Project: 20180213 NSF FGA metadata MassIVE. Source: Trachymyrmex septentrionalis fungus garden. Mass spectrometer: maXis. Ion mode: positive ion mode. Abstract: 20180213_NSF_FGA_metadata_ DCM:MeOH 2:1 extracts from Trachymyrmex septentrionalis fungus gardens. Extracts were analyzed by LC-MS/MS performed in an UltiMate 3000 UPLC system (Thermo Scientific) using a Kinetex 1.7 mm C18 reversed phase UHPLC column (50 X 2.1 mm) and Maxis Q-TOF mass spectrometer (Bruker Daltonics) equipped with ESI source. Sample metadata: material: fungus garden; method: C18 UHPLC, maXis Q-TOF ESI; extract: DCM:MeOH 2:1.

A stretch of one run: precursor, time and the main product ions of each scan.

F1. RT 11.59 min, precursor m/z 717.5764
mz,intensity
122.0997,5
124.9331,6
137.1308,5
162.1406,5
211.0963,5
241.1927,6
263.2425,5
271.1664,4
272.1823,8
293.2088,91
294.2110,23
295.2216,8
302.2693,4
307.1888,7
307.2244,5
309.2140,5
310.2100,4
311.2188,4
313.1655,6
333.1474,7
362.2650,4
385.2034,6
446.9867,4
463.2917,6
553.4620,4
577.5129,6
616.4088,5
619.4830,5
684.4944,6
714.1526,6
714.5052,4
714.9863,6
715.4305,5
715.4946,8
715.5504,15
717.5710,100

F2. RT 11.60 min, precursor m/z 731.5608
mz,intensity
175.1491,15
176.1043,13
254.2252,15
265.1912,13
293.2100,20
295.2253,100
307.1894,17
311.0170,21
322.2434,20
323.1927,17
365.0233,17
377.2806,15
391.0792,12
407.3901,14
435.3058,12
445.3482,14
461.3342,15
466.9866,12
477.3217,13
485.3973,14
526.9432,14
543.3698,13
566.5130,12
602.3550,20
635.4384,13
642.9706,13
650.9803,12
663.5035,13
697.1578,12
713.5431,13
715.5947,14
717.5798,75
728.5776,16
729.5434,18
729.6171,20
731.5573,67

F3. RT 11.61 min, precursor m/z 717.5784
mz,intensity
255.1706,4
269.1519,3
270.1197,7
271.1660,9
282.2763,5
293.2120,59
294.2259,9
295.2218,5
310.2015,5
312.1556,6
319.2297,5
327.0152,3
335.1746,4
348.1873,6
437.2069,5
445.3365,5
455.2073,3
462.3853,4
463.2096,7
463.2561,4
463.3047,4
555.9882,5
577.5288,3
597.5048,3
619.4763,4
673.5243,3
684.4962,5
685.3606,4
691.4888,5
699.5746,3
701.5843,5
714.5204,9
714.5640,7
715.5681,16
715.6314,6
717.5752,100

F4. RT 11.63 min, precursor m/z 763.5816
mz,intensity
107.0440,10
164.0066,26
185.0107,10
190.9692,10
194.0248,10
217.1582,12
237.1166,13
237.1587,9
263.2935,14
321.2385,20
331.1893,11
385.1383,9
397.2712,10
423.3660,9
429.2612,12
439.1495,11
461.3431,15
493.3756,11
621.5090,18
626.4932,9
691.5605,10
705.4897,10
719.4669,9
731.5458,14
733.5732,13
742.5842,12
743.6011,34
744.5946,31
745.5788,10
747.0167,13
759.4877,11
759.6148,10
760.5422,14
760.6112,16
761.6277,31
763.5845,100

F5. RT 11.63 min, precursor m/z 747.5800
mz,intensity
137.1326,22
193.1853,16
203.1791,13
217.1907,11
239.1205,16
279.2392,24
293.2036,14
305.2112,16
307.1839,58
309.2033,43
311.2236,16
335.2206,11
340.1729,12
352.2088,12
353.2538,17
446.3327,15
452.2068,13
484.0230,12
492.2179,14
495.3747,18
590.4471,18
603.4169,16
678.6024,22
678.6429,12
679.5309,20
682.2781,11
691.8027,22
701.3749,17
715.4690,16
715.5803,17
718.5964,11
743.6074,12
744.5527,21
745.1827,15
745.5005,47
745.5761,100

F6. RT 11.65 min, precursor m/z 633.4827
mz,intensity
161.0178,4
167.9935,7
178.1627,4
182.9609,8
224.7618,6
225.1123,100
225.1942,5
226.1121,10
231.2134,3
246.0544,5
249.0251,5
251.1613,6
320.9902,6
327.1910,5
335.1905,3
384.0095,5
430.2800,4
497.0070,3
497.2695,4
585.4173,6
594.3958,6
595.5221,5
603.4503,6
617.1497,2
630.5781,4
631.5150,3
631.5993,4
633.4863,100

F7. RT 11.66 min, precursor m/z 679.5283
mz,intensity
110.1027,12
146.1063,10
189.1693,8
207.0999,8
209.1171,37
210.1181,13
217.1983,10
233.1957,10
241.0790,9
241.1411,68
242.1459,21
243.2103,13
303.0840,8
318.1878,12
329.1702,10
355.2218,7
406.3502,10
407.3282,8
407.3707,12
408.3542,8
421.3551,7
437.4036,8
438.3564,9
461.3770,13
484.3074,8
543.2538,8
551.3803,11
591.9443,11
611.0118,10
616.5314,7
621.5485,11
635.3911,7
660.6119,9
676.5475,8
677.4127,13
679.5264,100

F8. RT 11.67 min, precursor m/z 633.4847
mz,intensity
115.9627,4
117.9600,2
121.9594,5
149.1331,3
189.0516,3
191.1877,3
205.1911,2
222.1176,2
225.1113,100
225.2294,2
226.0862,2
226.1164,4
227.1077,3
227.1288,3
246.1989,2
265.1505,2
567.2139,2
585.3990,3
587.3956,3
593.4785,1
630.2110,1
631.4763,1
631.6185,2
633.4883,57

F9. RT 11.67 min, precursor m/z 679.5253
mz,intensity
105.0690,10
135.1207,10
158.1221,6
161.1339,6
183.1740,6
193.1611,8
203.1764,8
209.1196,15
226.0629,11
232.2134,7
241.1056,6
241.1438,89
242.1413,14
243.1524,7
255.2095,7
268.2230,6
271.2027,5
286.2674,6
368.2665,6
407.3544,9
419.3189,7
435.1750,9
473.2631,8
545.2776,6
551.3389,5
569.2283,6
595.3983,6
635.5034,7
636.4916,8
656.4792,9
676.5559,6
677.3391,6
677.4012,18
677.4460,6
677.5507,10
679.5242,100

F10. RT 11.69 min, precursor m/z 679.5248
mz,intensity
109.1018,15
117.0678,11
174.0802,11
177.1305,8
201.0432,6
203.1828,11
209.1153,21
217.1244,7
218.1666,8
241.1406,100
243.1496,9
255.2078,8
269.1369,8
285.2241,7
285.2566,8
319.1533,12
405.1764,9
406.3473,6
407.3534,12
410.1623,7
423.3593,9
437.3607,6
438.2785,14
515.3104,8
541.4658,7
546.2977,7
631.3862,12
635.5029,20
675.9452,7
676.5464,17
676.6645,6
676.9123,7
677.3002,9
677.4082,15
677.5810,7
679.5284,96

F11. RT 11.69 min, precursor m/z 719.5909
mz,intensity
177.1629,9
211.0968,8
225.1013,9
225.1288,11
226.1138,8
238.1228,6
265.1095,7
279.0211,6
293.2067,9
294.1561,6
295.2221,45
296.2349,7
307.1258,6
309.2084,8
331.1695,7
392.3842,10
409.3765,8
455.3680,9
572.9399,7
577.5233,12
578.5115,7
583.2944,7
587.5413,9
597.4634,8
633.4584,6
633.5061,7
649.5044,7
679.5099,25
680.5191,10
701.5688,7
715.5578,8
716.5579,16
716.6848,6
717.4477,10
717.5680,47
719.5817,100

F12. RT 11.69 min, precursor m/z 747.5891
mz,intensity
163.0373,11
180.0946,9
191.1504,11
231.2011,9
257.2405,10
273.1741,8
293.2086,15
297.1525,10
307.1374,12
307.1855,13
311.2142,19
322.2557,9
423.2531,9
437.3296,10
459.2909,11
463.3567,15
580.9537,11
610.5474,15
678.4988,9
679.5194,28
680.4792,9
680.5455,19
703.2519,13
709.3817,99
710.3594,33
715.4453,9
715.5520,23
716.5677,19
717.5792,28
744.5894,16
745.1772,26
745.4946,29
745.5740,31
745.8651,12
746.0234,12
747.5822,100

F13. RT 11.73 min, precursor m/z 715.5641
mz,intensity
135.1176,14
136.0260,17
167.9898,11
171.1086,14
203.0740,10
211.1548,15
213.0916,12
219.2053,12
245.1816,15
293.2107,65
293.2541,14
295.2232,85
309.2174,10
403.3437,11
433.2643,10
441.3630,10
456.3525,10
461.2554,11
461.3622,12
495.9970,9
508.2937,11
578.5116,13
585.9786,9
593.4143,10
596.4839,14
598.4906,10
688.6498,13
689.4094,12
691.8129,20
695.5460,12
712.4647,14
712.7180,14
712.7661,12
713.4278,9
713.4993,21
715.5692,100

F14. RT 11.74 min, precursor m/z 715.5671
mz,intensity
180.1385,15
184.1765,15
192.1574,14
229.1826,16
254.1635,18
293.2070,56
294.2037,12
295.1847,18
295.2267,52
307.1811,18
310.2053,15
311.1599,14
321.0865,9
324.2563,15
342.2448,13
376.0527,15
407.3624,14
415.3609,18
418.2339,13
461.1993,8
480.2982,16
485.1111,9
577.5126,11
579.1962,12
583.2149,13
620.4597,15
645.5500,16
648.0881,21
657.4545,13
712.5183,12
712.6740,9
713.4697,14
713.5446,19
713.5912,20
713.9936,12
715.5668,100

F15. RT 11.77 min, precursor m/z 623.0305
mz,intensity
187.0644,6
206.9739,13
219.1199,9
221.9554,6
245.9385,7
269.9339,12
270.9778,9
289.9553,9
310.0126,6
312.9366,7
313.2431,7
319.2219,11
331.9568,7
335.9729,10
343.2142,6
354.9511,8
373.9691,6
391.9870,9
393.9441,16
413.9891,12
414.9696,9
415.3465,6
415.9714,18
422.9839,6
455.9127,8
455.9919,29
476.0079,13
477.9902,23
540.0046,100
540.0842,9
558.0050,6
559.0730,6
581.4933,6
619.3665,7
620.3668,8
623.0284,53

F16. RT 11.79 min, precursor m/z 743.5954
mz,intensity
137.1351,20
164.0046,15
175.1925,14
242.1340,15
247.2454,12
269.2132,13
279.1332,11
307.2049,12
309.2062,13
313.1923,13
320.2207,15
321.2425,26
322.2522,27
323.2796,14
333.2229,11
337.2422,13
407.2983,12
407.3853,12
415.1787,10
439.3536,14
445.3467,17
557.3611,10
577.5256,19
578.5154,10
599.0272,10
599.5196,11
655.3710,10
679.5286,9
703.5728,10
714.5795,9
739.5607,19
739.7515,15
740.5253,13
740.5852,13
741.5781,32
743.6000,100

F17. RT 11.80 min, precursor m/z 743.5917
mz,intensity
130.9860,12
177.1347,20
189.1703,16
209.0775,10
231.1052,18
260.2406,14
265.2513,12
294.2083,8
294.9991,12
306.2731,12
307.1992,12
309.2768,16
321.2425,68
322.2360,22
323.2160,12
335.2223,9
347.1756,11
407.3724,10
408.9846,9
461.3404,8
472.4084,9
489.3285,11
516.3191,9
546.7601,13
577.5097,14
599.5012,10
600.5215,9
603.5206,8
673.4191,10
676.9962,8
715.5542,9
739.6932,9
740.5174,9
741.4798,12
741.5743,21
743.5889,100

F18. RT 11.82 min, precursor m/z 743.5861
mz,intensity
111.1134,71
175.1476,35
181.0778,55
188.1138,34
239.0974,30
293.2146,57
308.2270,31
311.1231,37
321.1989,33
321.2382,78
322.2465,100
337.2032,31
349.1962,40
364.1714,45
382.0251,46
389.1976,40
390.3223,56
401.4131,32
405.3516,31
408.3647,39
411.0496,62
473.2808,30
475.1709,50
551.4078,32
559.7036,29
599.4946,44
600.4824,32
675.5367,29
703.5651,66
713.4337,53
713.5503,43
715.5670,40
725.6168,61
739.5719,35
740.5011,39
741.6160,36

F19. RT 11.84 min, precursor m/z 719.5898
mz,intensity
117.9594,9
178.0852,10
180.1160,21
278.1749,12
279.2301,15
294.1830,13
295.1909,14
295.2244,51
313.1475,8
315.0414,15
411.2537,11
423.3610,11
424.3499,11
437.4064,11
462.3394,11
465.3391,9
481.0885,11
512.3881,34
552.1168,13
578.5104,14
583.2750,9
597.4839,8
618.5642,11
649.2281,8
649.4296,7
649.5018,9
652.0117,10
657.5740,9
714.6718,10
715.5499,11
716.5641,28
716.6143,17
717.4453,24
717.5890,100
717.6477,10
719.5927,89

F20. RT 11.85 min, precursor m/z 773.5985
mz,intensity
147.0778,10
161.1330,14
189.1683,14
207.1749,12
279.2317,11
333.2063,13
334.2023,10
335.2194,18
337.2076,9
337.2371,16
338.2116,14
351.2441,12
352.2548,10
353.2642,16
364.2228,11
379.2814,17
423.3658,11
447.3243,12
594.3948,14
620.4073,14
673.4645,14
680.5585,11
689.9584,10
690.3963,11
704.6138,100
705.6193,15
706.6063,14
717.5961,25
731.5403,25
732.5442,17
736.6302,10
754.6435,9
770.6011,14
771.5398,10
771.5889,14
773.6071,65

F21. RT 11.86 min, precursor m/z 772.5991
mz,intensity
137.1326,6
195.0011,12
195.0526,8
205.1527,7
241.1454,8
257.2344,7
271.2357,7
272.1573,7
319.2062,9
321.0560,8
327.2635,7
333.2125,6
333.2469,7
335.2228,14
337.2378,17
351.2565,8
405.3611,7
406.3570,6
449.2968,12
450.3535,9
512.0563,7
564.5131,6
596.9567,7
597.4983,7
688.6198,8
701.5720,8
703.5544,12
704.5511,15
704.6219,100
705.6232,52
706.6110,8
731.5574,7
731.6367,6
733.5844,7
735.5316,9
735.5848,6

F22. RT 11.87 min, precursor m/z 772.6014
mz,intensity
117.9583,6
181.1555,7
189.0513,5
195.0038,12
196.0010,7
203.1776,10
206.0945,6
211.0890,6
247.2411,5
249.1849,7
267.1179,7
273.1786,6
283.1303,5
295.1687,6
310.2087,5
316.1996,6
317.2106,5
333.2275,5
335.2348,14
336.2289,5
340.2571,8
351.2486,11
352.2498,5
405.3429,5
409.4097,6
469.4070,8
607.2123,6
703.6070,11
704.6132,100
704.9589,6
705.6246,36
706.6224,22
706.6827,5
726.5971,12
743.3641,7
772.6085,6

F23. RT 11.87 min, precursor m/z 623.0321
mz,intensity
184.9688,8
232.0696,15
245.0470,8
269.9285,9
289.9427,7
291.9547,7
312.9254,11
331.9517,13
351.9398,9
352.9683,7
353.9534,15
354.9099,9
379.3310,8
393.9665,16
395.9702,9
413.9721,19
415.9754,10
455.9900,34
456.0996,11
469.1982,7
475.9770,16
477.4184,12
477.9909,16
520.0165,10
540.0018,70
540.1199,7
541.0225,23
558.0152,19
607.3301,9
619.3616,10
619.4604,10
620.3660,15
620.4236,14
621.4128,7
621.4460,9
623.0356,100

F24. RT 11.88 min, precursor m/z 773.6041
mz,intensity
152.1079,5
169.9992,9
195.0047,5
261.2130,7
285.2343,6
300.2733,5
302.2134,6
303.1987,5
319.2409,5
335.2246,18
367.2143,5
370.2165,5
401.0490,5
402.3857,21
445.3529,5
473.3250,5
479.3426,6
557.2734,8
569.9707,5
684.3795,5
704.6160,100
704.6924,11
705.5310,5
705.6262,55
706.6260,7
716.5613,6
726.6110,10
729.5308,9
731.5708,6
732.5682,17
734.6177,5
745.5759,10
763.5106,6
770.5724,5
771.5886,18
773.6069,24

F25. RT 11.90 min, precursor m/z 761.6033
mz,intensity
101.0741,17
164.0087,14
183.0639,10
220.1297,13
227.1389,13
237.1429,20
238.1519,11
251.1253,10
265.1962,12
319.2226,74
320.2240,14
321.2421,100
323.1893,12
340.2655,10
351.1701,10
351.2105,28
387.2457,11
445.3360,15
462.3428,12
593.4506,11
600.5214,14
621.4811,26
647.5247,18
656.1649,11
659.4949,13
661.4875,10
662.5165,17
719.5806,14
741.5669,27
741.6153,23
742.5944,31
743.5866,52
744.5878,35
745.6129,14
759.5828,35
761.6119,42

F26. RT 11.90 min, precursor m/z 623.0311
mz,intensity
202.1824,10
204.9891,13
212.9118,11
227.9544,11
229.9184,12
229.9809,11
240.0042,12
247.9283,11
269.9383,11
280.9711,11
283.9481,9
290.9234,18
291.8766,10
291.9388,11
329.9698,16
331.9448,11
333.9149,11
392.0389,11
393.9761,20
395.9737,17
415.9639,29
433.9766,11
455.9826,21
458.9914,11
467.1297,16
475.9965,14
476.9946,11
477.9962,44
484.3411,9
540.0056,79
558.0062,19
577.5396,13
597.8791,14
621.3781,15
621.4231,14
623.0331,100

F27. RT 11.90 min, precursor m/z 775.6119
mz,intensity
120.9729,28
158.9842,16
194.9967,28
196.0085,26
299.1985,22
322.2445,20
335.2179,30
337.2334,15
351.2457,93
352.2531,42
353.2573,20
422.3540,22
447.3501,20
471.2991,15
473.3020,19
477.3469,20
519.2984,15
529.4363,28
622.4747,25
640.2323,25
656.3512,16
704.6227,52
705.4802,17
705.6218,70
706.5693,20
707.4865,21
707.5607,34
713.0717,17
713.9901,19
732.5161,18
735.5887,36
771.5342,22
771.5914,15
772.5551,16
773.5969,100
773.7733,16

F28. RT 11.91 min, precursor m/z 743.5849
mz,intensity
139.0742,9
181.9980,12
195.0057,13
239.0670,7
301.2107,64
302.2133,12
304.1160,8
319.2249,19
319.2629,9
321.2374,18
321.2809,7
322.2409,10
333.2039,14
334.1694,7
335.2245,18
339.1763,13
339.2454,7
362.2577,9
380.2726,12
447.3143,8
461.2171,7
487.0246,8
536.9756,9
547.2473,8
578.5225,12
590.9731,10
617.5264,7
675.4708,13
679.5142,8
706.4620,9
710.7948,11
713.5595,12
740.5544,9
741.5866,17
741.6499,16
743.5927,100

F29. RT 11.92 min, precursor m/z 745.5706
mz,intensity
109.1024,17
169.0013,19
195.0036,12
231.2113,12
301.2163,26
309.2004,10
321.2386,31
322.2468,11
335.2095,17
336.1967,10
337.2422,13
345.2026,10
362.2558,13
369.1967,11
491.3049,17
594.3164,11
649.5757,12
659.4603,14
659.5010,11
675.5637,13
676.5281,13
678.5875,11
680.5081,10
703.5593,16
705.5853,14
715.5544,25
724.8190,11
725.5108,12
727.5404,10
741.5773,14
742.4696,16
742.5757,23
742.6959,14
743.5560,92
743.6003,90
745.5665,100

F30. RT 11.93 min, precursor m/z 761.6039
mz,intensity
111.0842,14
164.0107,16
167.9825,10
184.0686,11
285.1386,11
303.2277,24
319.2223,32
320.2275,15
321.2041,14
321.2411,100
322.2535,17
355.2022,13
443.3647,10
445.3473,22
461.3697,14
469.3164,10
510.3811,10
547.4346,9
564.5227,11
599.5204,10
607.8019,8
621.5080,14
622.4797,11
632.5204,11
661.5075,15
717.5772,10
719.5790,27
720.6020,10
741.6057,15
742.5705,18
743.5950,76
744.5862,48
745.5892,13
747.5660,9
759.4524,12
759.5877,26

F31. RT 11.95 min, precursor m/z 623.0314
mz,intensity
128.0005,16
199.1396,18
224.9650,16
227.9330,14
227.9902,17
247.9296,15
269.9343,20
270.0034,17
270.0999,16
283.2788,15
288.0174,15
291.9393,22
329.9672,20
331.0056,14
352.9537,19
371.9696,13
393.9261,14
393.9690,17
411.9928,13
413.9467,14
413.9801,16
414.1471,16
415.9716,13
416.9852,14
455.9951,22
457.9755,16
475.9922,17
477.9893,15
495.0064,14
540.0064,100
558.0250,24
558.0815,17
576.5635,16
582.9965,15
621.3026,14
623.0346,98

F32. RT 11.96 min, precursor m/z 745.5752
mz,intensity
135.9782,23
195.0018,20
195.1095,23
205.1806,21
293.2014,42
301.1715,20
305.2027,21
306.2031,20
319.1964,31
319.2307,34
320.2218,20
321.2352,51
323.2554,18
333.1829,21
335.2267,23
337.2225,23
339.2755,25
349.2020,20
362.2516,18
374.3423,24
405.2877,19
445.2999,25
491.0045,19
491.3407,21
533.0143,21
557.4480,22
571.4178,26
601.5051,18
684.9371,19
698.5488,18
707.5375,25
717.5699,19
720.4865,21
741.6219,28
743.4710,17
743.5885,100

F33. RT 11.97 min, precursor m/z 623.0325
mz,intensity
102.9600,10
115.9643,8
186.9656,13
208.0124,7
210.9576,8
229.9293,9
267.9520,11
269.9591,11
270.0059,10
285.9499,9
289.9429,12
290.9263,13
307.9608,10
312.0165,7
329.9606,11
351.9583,20
354.9503,9
373.9738,20
384.9695,9
393.1770,12
393.9665,16
411.9974,8
413.9479,7
413.9865,12
414.9675,10
435.9815,8
455.9924,13
458.0277,8
475.9933,16
477.9930,29
478.0997,7
538.0115,7
540.0090,100
557.9766,7
558.0215,38
623.0293,93

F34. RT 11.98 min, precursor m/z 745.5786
mz,intensity
195.0035,28
201.1692,37
205.0438,21
213.1654,23
252.1425,22
275.1275,19
282.2771,19
309.1990,19
319.2220,29
321.2437,39
323.2558,24
333.2087,20
335.2196,19
336.2162,31
362.2676,20
370.9482,19
393.1524,20
401.2956,19
408.3646,23
440.1050,17
445.2420,28
445.3315,18
445.3532,22
446.3690,29
446.4194,22
449.1963,17
463.3524,27
582.4160,22
658.4371,18
703.3576,19
705.0018,17
716.5562,18
741.5684,35
742.5911,35
743.5961,100
744.0123,20

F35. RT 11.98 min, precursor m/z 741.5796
mz,intensity
121.1031,15
124.0867,14
137.1218,18
173.1326,14
185.0918,13
195.0175,22
233.2275,12
245.0807,13
295.2553,16
297.2350,14
301.2159,14
319.2238,26
320.2393,13
321.2368,12
323.2479,12
333.2070,14
336.2458,14
339.2854,14
357.1258,13
362.2499,17
409.7635,15
553.8480,14
578.5212,29
598.9080,14
600.4925,19
631.0617,14
636.5049,17
673.6229,13
675.5751,12
737.5076,20
737.5850,16
739.4137,25
739.4476,22
739.5346,14
739.6118,14
741.5716,100

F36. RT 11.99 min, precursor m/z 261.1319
mz,intensity
128.0627,42
158.0869,95
194.8671,64
215.1428,100

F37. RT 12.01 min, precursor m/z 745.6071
mz,intensity
97.0993,10
127.0790,11
149.1324,8
167.9837,7
189.1599,7
194.9971,11
214.0759,9
261.2236,6
262.0749,9
265.1961,6
293.2108,14
307.1891,8
309.1671,7
319.2208,17
320.2318,10
321.2448,7
322.2496,6
323.2451,12
445.3480,7
504.0453,8
507.2621,7
611.5233,7
641.5652,9
676.5352,9
676.5802,8
678.5056,9
684.4249,6
703.4391,9
706.9931,8
725.1478,7
725.5145,8
741.5790,11
742.5944,9
743.6007,81
744.0306,12
745.6157,100

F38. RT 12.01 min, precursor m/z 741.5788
mz,intensity
109.1006,22
120.9720,26
142.9362,17
153.1488,38
164.0122,17
184.9509,22
219.1426,28
226.9507,20
298.9962,17
302.1919,17
303.0641,26
319.2238,68
320.2347,26
321.2482,100
323.2347,21
323.2634,25
332.1936,22
333.2076,32
334.2194,19
336.2740,21
352.7173,26
404.1163,21
504.9661,24
577.5092,23
578.5126,25
581.0366,27
599.5071,48
697.4622,21
699.4921,23
704.9654,23
738.4483,24
738.5067,48
738.6068,21
739.4268,45
739.5646,20
741.5865,85

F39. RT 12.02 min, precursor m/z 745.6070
mz,intensity
113.0259,7
158.9638,4
255.1421,7
257.1640,9
308.1927,4
319.2244,16
321.2338,7
323.2558,7
339.2046,5
359.1579,7
407.3697,4
408.0988,6
418.1816,5
419.2297,8
438.4053,5
457.3793,5
459.1927,6
460.2853,5
492.2641,4
517.2886,6
518.9422,6
523.0903,7
523.2846,4
564.4318,7
592.4142,7
675.4394,6
683.9563,5
699.4888,5
717.6389,5
741.5683,4
741.6146,4
742.4062,10
742.5807,6
743.4797,5
743.5947,34
745.6100,100

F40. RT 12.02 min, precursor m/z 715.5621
mz,intensity
177.0209,7
188.1565,8
190.7889,6
209.1125,4
226.9422,5
251.1268,8
271.1735,7
281.9961,5
293.2082,18
296.2228,7
343.2861,5
347.1847,5
388.1567,5
392.0468,7
421.3275,7
446.3455,5
457.3102,4
459.3182,34
460.3354,14
469.1742,7
573.4968,8
577.5323,6
597.4861,9
633.0099,6
648.5485,4
649.1631,4
650.2355,5
667.3643,7
671.4300,4
675.4419,5
694.7227,5
696.6058,5
712.5805,4
713.3615,6
713.5191,5
715.5698,100
